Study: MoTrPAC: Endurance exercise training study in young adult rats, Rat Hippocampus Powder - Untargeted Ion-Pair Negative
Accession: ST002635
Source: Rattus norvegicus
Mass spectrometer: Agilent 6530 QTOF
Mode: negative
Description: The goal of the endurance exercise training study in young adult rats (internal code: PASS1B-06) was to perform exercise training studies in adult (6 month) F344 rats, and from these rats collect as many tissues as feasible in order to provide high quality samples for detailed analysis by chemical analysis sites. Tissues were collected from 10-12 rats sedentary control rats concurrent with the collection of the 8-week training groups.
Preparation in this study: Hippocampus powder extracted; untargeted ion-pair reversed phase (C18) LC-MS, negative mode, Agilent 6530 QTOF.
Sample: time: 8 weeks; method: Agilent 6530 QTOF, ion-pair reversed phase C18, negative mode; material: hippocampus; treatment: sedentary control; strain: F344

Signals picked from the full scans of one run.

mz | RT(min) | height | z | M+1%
991.135 | 10.41 | 2.6e3 | 1 | 42
96.010 | 10.41 | 2.5e3 | - | -
1015.161 | 10.41 | 2.4e3 | 1 | 42
727.131 | 10.41 | 2.3e3 | 1 | 41
730.112 | 10.41 | 2.2e3 | 1 | 49
128.036 | 10.41 | 2.1e3 | - | -
1174.128 | 10.41 | 2.0e3 | 1 | 65
976.218 | 10.41 | 1.8e3 | - | -
1037.150 | 10.41 | 1.7e3 | - | -
1188.442 | 10.41 | 1.7e3 | 1 | 83
1166.462 | 10.41 | 1.7e3 | - | -
672.131 | 10.41 | 1.3e3 | - | -
840.388 | 10.41 | 1.3e3 | - | -
550.110 | 10.41 | 1.3e3 | - | -
67.995 | 10.41 | 1.2e3 | - | -
1053.201 | 10.41 | 1.1e3 | - | -
95.256 | 10.41 | 1.1e3 | - | -
95.350 | 10.41 | 1.1e3 | - | -
969.153 | 10.41 | 1.0e3 | - | -
70.162 | 10.41 | 9.3e2 | - | -
729.075 | 10.41 | 9.2e2 | - | -
68.245 | 10.43 | 2.2e3 | - | -
68.162 | 10.43 | 2.0e3 | - | -
823.153 | 10.43 | 2.0e3 | - | -
68.079 | 10.43 | 1.7e3 | - | -
1196.107 | 10.43 | 1.6e3 | - | -
812.152 | 10.43 | 1.5e3 | 1 | 36
68.328 | 10.43 | 1.4e3 | - | -
401.059 | 10.43 | 1.3e3 | - | -
68.410 | 10.43 | 1.1e3 | - | -
806.368 | 10.43 | 1.0e3 | - | -
768.092 | 10.43 | 1.0e3 | - | -
870.036 | 10.43 | 1.0e3 | - | -
790.168 | 10.45 | 4.2e3 | 1 | 35
955.972 | 10.45 | 2.2e3 | 1 | 32
798.339 | 10.45 | 9.8e2 | - | -
1013.179 | 10.46 | 2.5e3 | - | -
1136.193 | 10.48 | 3.5e3 | 1 | 44
1035.162 | 10.48 | 1.0e3 | 1 | 66
237.008 | 10.48 | 9.3e2 | - | -
587.096 | 10.50 | 2.1e3 | - | -
832.102 | 10.51 | 3.9e3 | 1 | 38
693.189 | 10.51 | 2.6e3 | 1 | 34
671.207 | 10.51 | 1.5e3 | - | -
1194.144 | 10.51 | 1.2e3 | 1 | 44
830.189 | 10.53 | 3.4e3 | 1 | 38
695.282 | 10.53 | 2.8e3 | 1 | 25
191.020 | 10.53 | 1.6e3 | - | -
731.069 | 10.53 | 9.8e2 | - | -
991.087 | 10.55 | 4.0e3 | 1 | 38
509.140 | 10.55 | 3.3e3 | 1 | 34
61.989 | 10.55 | 3.0e3 | - | -
937.148 | 10.55 | 2.3e3 | 1 | 41
654.004 | 10.55 | 2.2e3 | - | -
709.090 | 10.55 | 2.2e3 | 1 | 46
1013.064 | 10.55 | 2.1e3 | - | -
798.238 | 10.55 | 2.1e3 | 1 | 66
985.066 | 10.55 | 1.3e3 | - | -
876.099 | 10.55 | 9.4e2 | - | -
795.261 | 10.56 | 3.5e3 | 1 | 41
569.026 | 10.56 | 2.5e3 | - | -
1081.380 | 10.56 | 1.8e3 | 1 | 49
738.981 | 10.56 | 1.5e3 | - | -
877.262 | 10.56 | 1.3e3 | - | -
959.132 | 10.56 | 1.1e3 | - | -
1044.107 | 10.56 | 9.3e2 | - | -
515.091 | 10.58 | 1.9e3 | - | -
512.114 | 10.58 | 1.7e3 | - | -
591.143 | 10.58 | 1.7e3 | - | -
600.068 | 10.58 | 1.1e3 | - | -
760.961 | 10.58 | 1.1e3 | - | -
347.149 | 10.60 | 9.3e2 | - | -
792.944 | 10.61 | 1.4e3 | - | -
864.128 | 10.61 | 1.1e3 | - | -
850.111 | 10.61 | 1.1e3 | - | -
1086.062 | 10.61 | 1.0e3 | - | -
622.990 | 10.63 | 4.0e3 | 1 | 26
707.970 | 10.63 | 2.2e3 | - | -
685.985 | 10.63 | 2.0e3 | - | -
686.037 | 10.63 | 1.8e3 | - | -
877.922 | 10.63 | 1.2e3 | - | -
316.921 | 10.65 | 1.1e3 | - | -
793.098 | 10.65 | 1.1e3 | 1 | 54
665.154 | 10.66 | 3.5e3 | - | -
708.123 | 10.66 | 2.2e3 | 1 | 63
521.984 | 10.68 | 3.0e3 | 1 | 27
533.172 | 10.68 | 1.4e3 | - | -
645.014 | 10.68 | 9.4e2 | - | -
1061.064 | 10.70 | 1.3e3 | - | -
854.080 | 10.70 | 1.2e3 | - | -
910.118 | 10.70 | 1.2e3 | - | -
828.114 | 10.71 | 2.1e3 | 1 | 38
1057.152 | 10.71 | 1.8e3 | - | -
771.071 | 10.71 | 1.2e3 | - | -
666.156 | 10.71 | 1.1e3 | - | -
1013.191 | 10.73 | 4.4e3 | 1 | 48
891.108 | 10.73 | 3.1e3 | 1 | 25
1035.173 | 10.73 | 2.3e3 | 1 | 51
976.088 | 10.73 | 1.6e3 | - | -
869.128 | 10.73 | 1.4e3 | 1 | 63
